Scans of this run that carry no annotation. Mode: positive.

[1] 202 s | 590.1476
186.0305=100
205.0349=97
207.0637=90
279.0929=971
280.0879=152
282.0804=119
298.0639=124
301.0764=95
302.0789=92
309.1402=90
310.1064=1000
310.1509=89
311.1120=279
311.1812=95
312.0620=106
313.0143=92
317.0450=158
371.0579=90
381.0473=97
389.0750=103
487.1221=89
546.2592=111

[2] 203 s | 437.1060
88.0900=194
129.9734=192
156.0119=490
158.0056=131
197.0807=177
198.0027=182
204.0444=561
206.0434=151
278.8854=184
279.0899=1000
280.1296=172
281.0874=230
298.0648=167
316.0668=141
317.0342=270
335.0536=376
351.0232=134
353.0268=131
353.0825=285
370.0640=149
371.0724=432
372.0696=386

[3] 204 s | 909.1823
279.0957=179
301.0740=213
389.0356=188
391.0343=95
465.0834=118
595.1166=360
595.3640=98
596.1160=127
597.1180=116
598.1139=87
613.1316=1000
614.1307=347
615.1338=215
616.1195=92
631.0958=198
631.1429=547
632.1019=173
632.1492=175
633.0872=147
633.1295=120
649.1044=114
705.0735=104

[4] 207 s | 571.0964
44.9660=83
141.0790=65
145.0639=62
145.0854=90
146.0712=58
156.0168=128
158.0068=76
169.8046=71
208.0117=74
221.0654=71
233.8871=59
271.0302=124
290.0089=58
293.0121=196
301.0733=1000
302.0741=155
302.1336=73
303.0681=152
312.8133=57
331.0732=75
363.0142=69
425.0284=57

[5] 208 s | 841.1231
96.1294=29
193.0909=30
227.0999=34
293.0144=502
294.0129=99
295.0091=280
296.0084=52
297.0074=42
301.0726=1000
301.1462=34
302.0752=220
303.0695=46
311.0366=45
312.0474=30
319.0743=40
565.0193=38
567.0148=31
572.1102=42
573.0975=30
579.0106=41
584.0491=37
597.0023=74

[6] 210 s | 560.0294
92.0502=46
108.0432=77
116.0291=39
156.0125=297
157.0145=20
158.0060=20
177.9720=21
257.8272=21
271.0317=380
271.0996=22
272.0325=78
273.0267=55
274.0317=36
293.0137=1000
293.1385=25
293.7924=22
294.0177=76
311.0231=55
326.9837=29
344.9972=27
363.0095=107
474.6890=24

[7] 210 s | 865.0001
140.0131=91
156.0130=85
157.0152=85
271.0263=161
293.0191=147
295.0122=109
320.1477=91
326.1653=104
360.9874=128
378.9774=92
438.9595=85
456.7453=93
592.2930=88
592.9846=219
594.9742=1000
595.9758=312
596.9744=222
597.9853=86
598.9767=124
611.9847=114
612.9800=264
614.9789=317

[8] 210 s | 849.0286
108.0446=93
157.0202=94
164.0569=91
271.0331=530
272.0287=101
293.0150=245
295.0202=88
301.0682=88
307.1040=96
308.9888=1000
309.9890=267
310.9828=145
314.9900=264
462.9963=101
463.5508=107
578.9949=104
579.0321=137
581.0010=157
597.0131=190
598.0157=102
599.0223=126
601.0414=204

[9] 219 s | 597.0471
116.0286=106
120.0450=157
139.0580=98
148.0508=297
149.0557=109
184.0054=574
200.9392=129
225.2194=91
299.0269=1000
300.0362=164
301.0200=268
319.9127=109
373.0103=126
391.3122=91
411.9868=153
429.4780=122
474.9528=109
512.8413=120
516.0560=155
518.8913=100
561.0238=95
595.2182=95

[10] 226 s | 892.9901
156.0131=310
157.0149=177
184.0774=183
285.0202=809
286.0218=403
287.0148=186
307.0064=206
328.9817=252
360.8821=165
408.4794=165
467.9835=174
476.9991=264
483.4812=177
606.9766=194
608.9735=275
624.9896=1000
625.9948=469
626.9830=316
628.2240=206
628.9739=270
648.9648=180
787.9484=171

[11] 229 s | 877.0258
158.1804=52
213.9356=48
269.9908=73
286.0479=53
303.1361=63
306.7950=63
307.0024=1000
307.0685=59
308.0014=150
309.0001=423
321.6963=60
327.0019=49
347.8272=51
438.9217=54
536.9635=61
582.4209=60
591.0012=59
609.0141=76
625.9893=80
640.9385=64
687.9232=51
796.8854=52

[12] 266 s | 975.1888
176.1761=20
250.1201=25
311.0804=65
312.0816=27
313.0810=20
322.0145=23
332.7287=23
332.9862=23
333.0645=141
334.0649=88
349.0192=20
355.0450=1000
356.0484=169
507.1098=28
513.0854=19
659.1060=21
660.1036=78
661.0957=42
663.1725=20
665.1213=38
666.1223=23
712.1282=20

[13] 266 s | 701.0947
147.0412=53
217.9468=53
256.9664=49
279.1714=52
301.8474=49
311.0821=143
312.0794=65
333.0641=378
335.0592=56
350.0449=46
354.9677=62
355.0438=1000
356.0441=157
357.0431=64
367.0316=52
385.0436=112
386.0107=63
386.0810=50
387.0464=53
497.0833=48
659.1107=124
662.0928=88

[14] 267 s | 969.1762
293.2036=79
311.0807=447
311.1601=70
312.0852=87
313.0800=76
333.0645=186
345.1086=65
349.0267=62
355.0489=312
513.0746=143
514.0653=63
514.9874=63
646.1343=70
658.4305=70
659.0999=1000
659.1844=189
660.1000=478
661.0967=147
662.1051=113
663.0966=95
677.1128=89
696.5863=65

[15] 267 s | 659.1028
78.9928=166
156.0728=129
218.0202=122
258.0414=120
311.0796=186
312.0826=109
321.0878=141
333.0611=243
349.0367=1000
350.0450=281
351.0348=313
351.0648=109
356.0547=104
385.0529=175
387.0425=127
418.9853=116
428.1041=116
458.0468=116
476.9400=102
499.4395=204
513.5674=129
538.9476=107

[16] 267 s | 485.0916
108.0455=168
144.1677=120
156.0120=205
156.0771=342
157.0179=124
157.0854=134
173.0817=138
218.0197=136
237.1088=143
245.1026=113
264.1409=117
293.0879=141
311.0827=1000
312.0887=187
330.0530=296
349.0344=145
366.3912=141
367.0439=283
385.0461=684
386.0497=220
387.0429=124
416.2068=111

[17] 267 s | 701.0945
70.9007=58
84.0827=67
108.0489=69
156.0132=107
311.0802=118
333.0627=793
334.0654=96
355.0449=1000
355.1616=58
356.0478=223
357.0384=174
367.0384=101
368.9679=53
385.0499=116
389.0467=56
427.0764=57
659.1060=97
660.1162=72
661.1072=110
662.0878=99
663.0974=141
681.1024=78

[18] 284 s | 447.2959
98.9881=76
140.0797=85
156.0826=103
183.0652=101
184.7878=74
189.0191=128
219.0544=82
245.0995=80
246.0122=90
254.8991=103
273.1853=76
279.1546=90
291.1951=87
303.1159=110
307.8514=131
324.8958=94
336.8931=124
399.0817=110
405.8011=92
425.3524=83
445.2714=92
447.2932=1000

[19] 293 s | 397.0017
103.0052=132
158.0406=118
159.0794=132
169.0642=262
170.0740=166
180.0171=141
184.9228=128
185.0553=121
192.8286=128
198.0865=157
204.0316=998
206.0312=506
207.0283=198
220.0259=1000
221.0239=171
222.0216=271
267.9942=175
269.0055=130
269.1033=169
318.9145=139
329.0616=128
357.1313=128

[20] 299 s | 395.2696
103.0596=94
118.0870=1000
118.1110=138
119.0919=106
120.0885=70
130.8882=97
150.0255=80
151.0377=85
191.0796=193
205.0983=92
220.0260=70
222.9370=85
233.1348=159
248.9263=77
263.9594=113
270.9356=87
276.1862=96
278.1880=200
279.1898=210
282.1346=91
296.8219=92
298.1007=72

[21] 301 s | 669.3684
128.9555=41
129.1068=39
155.0411=48
165.0717=38
205.1283=50
227.1746=40
233.1317=100
234.1346=42
264.9033=46
278.1893=1000
279.1944=271
280.1972=122
283.1907=42
288.9568=43
325.2143=44
334.9471=41
381.1627=46
388.2195=41
393.0008=51
425.0320=39
439.0052=40
442.9583=44

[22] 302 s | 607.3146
44.9607=104
72.8860=116
159.0970=137
187.0239=114
207.1149=139
218.8926=135
219.0014=155
228.9491=116
233.1317=246
267.0368=116
278.1912=1000
279.1950=278
310.1752=111
323.1603=114
333.0548=128
350.9638=123
377.1490=114
382.1613=123
449.1009=116
485.8879=155
493.0005=116
502.9726=111

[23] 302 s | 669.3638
83.0215=73
91.0550=92
117.0691=106
168.0787=74
191.0854=71
216.1338=92
233.1310=157
234.1639=67
235.0560=71
278.1902=1000
279.1953=377
280.1917=112
319.1881=73
341.0911=80
356.8762=73
370.9290=70
429.1284=88
456.9876=70
495.0993=77
532.8588=76
548.9844=95
570.4285=80

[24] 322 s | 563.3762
138.9059=136
141.0886=115
162.9818=136
236.0263=115
248.9143=113
259.0289=101
260.8429=113
267.0890=126
294.9727=149
359.9775=115
381.8274=97
398.2405=101
401.1416=113
401.9861=103
421.7729=106
434.8094=113
438.4273=113
455.9855=120
464.0906=113
479.1303=101
487.0779=106
563.3801=1000

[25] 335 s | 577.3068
105.0734=144
123.0805=124
200.9985=113
202.8912=131
204.0963=155
233.1332=232
234.1362=115
241.1352=97
274.2836=140
278.1891=1000
278.2451=126
279.1947=149
279.2275=162
280.2382=137
322.1074=216
322.1610=146
340.1078=101
366.1396=119
449.9731=119
463.4223=110
476.0498=126
516.1964=128

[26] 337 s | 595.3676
48.9800=127
97.1142=134
115.9575=88
125.0999=122
136.9215=141
199.0641=181
282.1214=107
289.1360=104
290.0562=98
322.1030=1000
323.1100=254
326.1759=104
361.9900=86
372.9874=102
404.8162=118
430.8882=86
434.7715=88
437.1789=100
437.9731=107
452.8237=127
496.1079=88
548.2017=98

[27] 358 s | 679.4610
64.0704=86
84.0461=94
118.0993=83
135.0046=88
140.0820=108
142.9456=83
178.8854=108
201.1084=100
209.1135=83
214.1539=94
290.9202=83
305.0777=83
308.0954=69
325.9211=72
336.1200=232
381.0000=77
461.2295=75
537.0193=86
555.1118=94
597.9860=80
663.0486=75
679.4605=1000

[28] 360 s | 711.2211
268.0956=83
286.1038=31
310.1538=29
314.1403=38
318.0807=30
327.8078=32
336.1205=488
336.1718=32
337.1223=160
396.0728=49
398.0906=676
399.0967=184
400.1022=43
401.0906=45
402.0862=35
416.1009=1000
417.1034=242
418.1034=105
439.1192=31
488.2008=31
489.6813=32
711.2286=138

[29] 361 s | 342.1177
212.1055=63
242.1179=48
268.0977=1000
268.9503=36
269.0988=235
270.1065=39
280.0692=44
286.1047=61
298.0707=62
314.0873=125
316.0493=39
316.0825=89
317.0914=53
319.0914=82
327.0851=34
328.1013=162
331.0582=43
333.0613=75
333.1120=70
334.0979=109
336.0982=33
342.1153=325

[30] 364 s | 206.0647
58.0546=631
64.8844=491
117.0667=1000
149.0095=930
150.0620=895
154.0649=1000
154.9396=772
156.0774=965
165.0129=649
166.1153=737
167.0725=772
184.1102=860
195.1069=562

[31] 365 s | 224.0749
58.9623=312
85.0128=274
97.9976=439
98.0117=204
110.1039=344
113.9604=299
114.9642=318
118.0387=338
119.0516=255
131.9729=382
136.0505=357
138.0705=268
147.0408=287
165.0563=420
167.0749=242
184.1086=433
190.0478=1000
194.1529=420
196.1217=229
201.0715=439
206.1916=382
212.1124=580

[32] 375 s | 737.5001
102.0552=107
117.0905=124
136.0066=99
151.9774=141
154.0157=103
169.0930=107
217.1285=145
257.0775=84
336.1265=116
343.1278=88
431.2061=92
453.1835=124
482.1717=86
501.0526=95
585.0150=86
601.9836=95
642.2886=137
655.0062=90
679.2134=84
683.3279=97
699.2897=92
737.5005=1000

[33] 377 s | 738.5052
191.1045=318
339.1881=318
339.2907=324
350.0072=345
396.7815=432
396.9359=358
416.7172=297
420.1247=331
458.7696=405
461.2637=432
478.1773=480
504.0651=338
505.5837=318
567.5737=459
574.7997=575
646.1181=324
647.5995=405
656.0496=459
666.9958=338
678.1156=331
733.9348=345
738.5057=1000

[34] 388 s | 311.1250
82.9418=134
93.0691=117
115.0369=131
124.0174=129
141.0579=141
144.8773=173
158.0133=81
161.0992=115
174.1057=81
177.1880=106
179.0824=83
182.0956=104
184.1138=327
193.0248=138
212.1053=235
213.1082=129
265.1044=134
267.7748=136
268.0949=1000
268.1360=104
268.2727=138
300.1366=99

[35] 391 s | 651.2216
119.0024=107
235.1200=84
280.2350=95
281.0376=96
290.9136=80
306.9070=118
313.0632=78
333.0584=85
336.1181=249
336.1820=109
336.6560=87
337.1042=1000
337.1497=185
337.2325=93
338.1041=327
339.1084=144
349.1934=80
375.2832=78
507.0556=89
562.9896=96
594.9230=93
647.4886=80

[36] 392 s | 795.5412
109.0283=98
117.0992=90
159.1296=87
213.0907=96
224.1797=87
279.1877=87
318.9360=112
328.8654=92
362.3345=139
372.1742=96
417.0299=90
425.1432=90
498.9815=89
609.0129=134
631.3483=92
638.8024=103
655.0217=98
684.4199=103
697.4356=99
736.0153=98
750.8008=101
795.5449=1000

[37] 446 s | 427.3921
95.0868=50
97.1041=60
193.1047=44
207.0252=74
220.0970=57
221.0151=44
236.1421=46
243.2977=66
294.1262=51
317.8327=62
324.1149=48
324.3254=1000
325.3290=299
326.3232=103
326.3483=42
327.1352=66
327.3869=48
345.6658=45
347.8831=42
353.3323=45
371.1666=52
372.1534=61

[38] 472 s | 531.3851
82.9471=84
143.0157=149
175.0300=71
184.0777=68
257.9803=67
303.1606=91
309.2094=76
313.2528=74
341.0064=81
361.2189=93
371.2503=81
371.4572=111
373.1985=84
381.1474=99
421.5029=77
441.0236=67
445.7032=110
461.2593=87
475.3559=79
477.5341=98
506.9030=77
531.3832=1000

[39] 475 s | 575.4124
140.9019=108
143.0146=93
143.0407=110
174.9932=91
177.0662=104
187.0618=89
218.9601=115
222.8897=93
242.2879=91
256.0777=104
259.0958=112
267.1179=93
285.7424=110
288.1601=138
290.9406=97
319.2199=141
367.3463=136
368.8070=104
388.7841=91
399.2522=97
458.2832=101
575.4098=1000

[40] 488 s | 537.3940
79.0562=249
145.0518=208
150.0353=172
173.0813=150
185.0876=145
197.0805=156
250.3019=183
259.1628=148
278.0194=156
279.1542=145
281.2905=178
342.0973=158
343.2196=145
365.0978=188
369.2114=167
457.3495=199
483.2938=178
497.0201=142
515.2253=156
532.3948=161
535.3215=145
537.3940=1000

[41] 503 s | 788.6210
125.0000=135
176.0573=105
184.0733=1000
209.0160=144
221.1364=101
231.1319=123
326.2911=130
461.0037=159
481.2210=103
511.1956=123
537.4075=135
569.1332=112
601.5237=123
605.5523=155
615.5009=137
645.6639=110
683.1466=108
691.6261=135
735.0559=103
747.9822=119
786.5760=155
788.6241=200

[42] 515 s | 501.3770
108.0053=49
244.8132=71
246.1368=55
253.0394=66
277.2579=50
307.2621=52
329.1446=52
357.2404=66
359.2042=61
363.2583=61
385.2060=45
385.3504=40
396.1166=43
409.1474=42
414.9904=44
417.9234=50
429.3712=63
453.0862=50
457.2764=45
495.7672=58
499.3589=45
501.3745=1000

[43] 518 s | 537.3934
103.8504=112
151.1088=109
157.0851=126
167.0752=143
178.9520=112
183.1405=136
184.1022=97
223.1037=107
250.1608=114
270.1579=101
281.2877=105
282.2862=107
299.3107=205
307.0917=95
311.2861=107
320.2510=116
401.2928=114
403.1746=105
441.3248=109
497.2793=112
498.2893=118
537.3950=1000

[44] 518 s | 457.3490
82.9454=60
122.9747=57
139.0798=104
162.1100=114
173.1339=78
179.0132=70
219.1015=102
235.1049=78
288.7748=93
313.2701=98
325.1683=78
335.2934=75
336.0327=96
343.2136=85
345.1896=57
375.3257=67
397.1581=68
397.6535=117
417.0870=99
435.1452=78
455.2726=49
457.3513=1000

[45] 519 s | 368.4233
86.1125=160
121.0644=50
124.0396=112
124.0861=102
131.0499=120
131.0841=77
165.8570=176
173.0136=62
197.0781=98
268.2661=70
324.3277=811
325.2005=83
325.2328=77
325.3251=154
326.3289=114
354.3348=81
357.1430=183
368.4255=1000

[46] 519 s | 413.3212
107.0839=101
145.0975=142
153.0921=128
181.0884=101
184.8906=216
187.8867=121
222.1664=85
261.1768=99
320.2297=92
323.1497=67
344.2285=108
357.1468=92
361.3138=108
371.1703=99
409.0754=52
410.4959=90
411.1244=72
411.2736=97
413.3222=1000

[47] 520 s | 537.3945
121.1083=114
145.1073=142
184.8935=110
191.1241=103
237.1487=116
241.0462=118
242.2823=140
242.8488=114
251.0517=103
282.2790=122
344.2120=124
363.1643=124
365.1710=99
366.1669=99
386.2336=118
403.0673=150
423.4079=101
490.3654=116
498.2871=105
502.0643=112
535.3329=105
537.3928=1000

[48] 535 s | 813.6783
91.0587=111
105.0734=86
150.9353=93
182.8984=111
184.0743=1000
185.0743=177
195.0072=106
255.1593=89
363.1561=93
373.2295=86
376.2734=113
434.3615=128
464.3130=89
471.1140=109
522.0845=153
537.4205=118
578.5663=95
673.4857=97
753.5212=102
800.5270=102
809.6550=100
811.5208=107

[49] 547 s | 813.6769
125.0000=113
127.8991=109
184.0742=1000
185.0727=247
186.1197=128
225.8794=108
229.1385=119
267.2902=98
291.1645=106
302.0543=96
303.8015=94
313.0279=119
341.3059=106
362.2058=94
397.2292=109
399.1888=96
402.8910=172
427.7581=98
457.2807=115
576.4739=104
811.6075=140
811.6566=98

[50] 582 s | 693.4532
107.9683=111
140.9564=89
197.1116=125
199.1711=101
211.0921=118
217.1991=98
227.1313=140
229.1358=98
243.2825=103
284.2862=114
358.1393=90
360.1699=87
361.1590=86
482.3775=92
483.3751=84
495.2545=89
505.3476=160
506.3543=83
597.0004=101
608.3906=84
691.4509=217
693.4548=1000

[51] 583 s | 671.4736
87.0461=188
151.1553=177
154.0899=160
171.0994=216
173.1209=194
227.1310=494
241.9975=163
281.1744=180
311.2967=163
321.2444=188
327.2256=166
345.2820=194
397.2343=306
398.2146=236
401.3378=185
415.2360=351
483.3657=281
646.4377=177
668.4812=191
669.3090=180
669.4275=497
669.9304=1000

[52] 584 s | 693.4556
67.0690=100
125.0978=113
201.1114=83
203.1320=103
211.0930=101
213.1110=124
281.8583=83
284.8125=86
293.1761=89
309.8077=87
377.3313=86
423.2232=83
438.2131=115
478.3777=95
483.3807=90
505.3518=194
505.4455=83
506.3650=221
537.2686=96
673.0475=106
691.4631=116
693.4527=1000

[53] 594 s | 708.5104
111.0677=59
195.0933=59
228.1407=63
301.1015=62
333.2035=89
343.1390=60
385.3778=59
429.2725=76
439.1963=82
495.2643=132
496.2734=128
496.3872=63
551.3267=372
552.3299=300
607.3914=1000
607.4980=66
608.3958=228
609.3923=108
663.4551=449
664.3241=65
664.4578=364
665.4583=172

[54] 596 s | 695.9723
87.0461=1000
101.0656=281
145.0973=302
190.9039=455
200.1178=831
203.1239=380
219.1189=277
228.0954=368
228.2516=293
229.1398=777
257.1667=355
316.2187=314
337.1373=281
341.2707=293
359.2456=281
417.2407=388
443.3016=281
457.2755=335
512.9988=298
579.0201=343
664.4485=393
693.4530=579

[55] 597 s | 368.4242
83.9859=65
85.0678=73
85.1045=78
95.0876=62
111.0822=91
133.0897=80
178.0779=61
184.1774=91
201.0603=61
205.0572=63
210.0401=84
215.0770=66
258.8525=74
268.2758=78
271.3317=63
291.3066=59
305.1366=90
324.3202=360
325.3345=63
333.3374=74
351.3284=81
368.4213=1000

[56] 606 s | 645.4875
111.9660=146
138.9113=158
139.1213=131
144.9345=151
176.0807=128
206.0917=143
216.0196=138
233.1702=136
244.8440=128
311.1312=146
319.1806=148
358.0408=131
415.1034=141
480.1916=131
572.8088=128
588.4042=146
599.5129=133
623.9470=133
624.3443=153
627.3132=148
642.4997=133
645.4928=1000

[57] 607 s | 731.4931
80.0669=98
87.0465=128
87.0598=99
133.0072=86
171.0971=93
175.1325=94
184.0754=396
203.1318=82
275.1698=97
307.0077=85
309.1604=82
351.2019=87
445.2793=87
685.4302=114
686.4371=927
687.4404=1000
687.5393=140
688.4474=238
727.9738=285
728.4703=245
728.5483=82
728.9569=122

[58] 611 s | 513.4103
140.0635=112
210.1242=122
242.2884=116
283.1714=131
283.2551=110
284.2697=89
284.8206=103
288.1168=93
291.7996=104
303.1406=97
318.8052=126
331.2620=97
357.1435=116
368.1209=147
377.1653=93
399.8173=122
406.7874=106
466.9260=95
470.3040=93
471.2788=118
481.3350=104
513.4128=1000

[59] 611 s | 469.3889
90.0582=112
101.0718=112
175.1435=126
177.0427=101
193.0941=128
225.1395=123
237.1119=97
244.0833=110
257.1100=117
264.9429=99
300.1749=112
311.0866=90
360.3664=106
361.6846=139
417.3067=88
421.2509=130
433.3024=119
451.3075=88
452.1483=117
466.4262=139
467.0936=183
469.3840=1000

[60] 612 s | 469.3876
82.9510=102
148.0894=72
162.9060=70
177.9910=77
184.8828=80
185.8897=74
238.1080=89
242.2886=94
254.2526=69
286.8195=87
287.1663=87
326.0979=62
383.2627=82
391.4433=69
402.2977=69
405.1135=87
425.3657=92
431.9093=99
444.3542=72
464.8026=65
467.7988=119
469.3892=1000

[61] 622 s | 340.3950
98.0747=181
99.0496=191
100.0791=162
107.0759=188
107.0903=181
173.1786=101
176.1235=167
198.8264=56
265.2537=162
279.1351=126
296.1829=138
296.2889=106
299.1461=109
338.3328=116
340.3939=1000

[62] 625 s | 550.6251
52.0081=156
87.0484=140
101.0716=147
118.0899=124
119.0908=156
132.1010=140
148.9417=122
176.0612=149
231.0593=140
244.8443=128
285.8197=115
371.1738=119
383.1760=128
385.2021=195
421.1766=122
431.3878=119
458.7952=142
479.2734=154
489.2074=165
497.3619=131
537.3742=119
550.6266=1000

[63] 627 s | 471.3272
80.9515=111
109.0012=145
138.9057=101
162.0465=116
175.0378=111
182.0605=140
182.0953=126
184.8822=101
189.0572=111
210.0833=126
217.0757=101
222.1661=181
233.1124=106
252.8749=109
371.1775=126
428.2596=99
429.2886=111
433.2847=116
433.3137=118
469.3181=159
469.3842=249
471.3295=1000

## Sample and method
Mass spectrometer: maXis
Study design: Untargeted metabolomics of duodenum tissue from germ-free and specific-pathogen-free mice to see how the gut microbiota shapes the small-intestine metabolome, including bile acids. Several animals per group, with QC mixes and blanks.
Preparation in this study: Frozen duodenum extracted with methanol-water (7:3); reverse-phase C18 LC-MS on a Bruker maXis impact HD, electrospray positive mode.
Method: C18 reverse phase, ESI positive, maXis impact HD
Run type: pooled QC
Project: GF vs. SPF Mouse Duodenum
Accession: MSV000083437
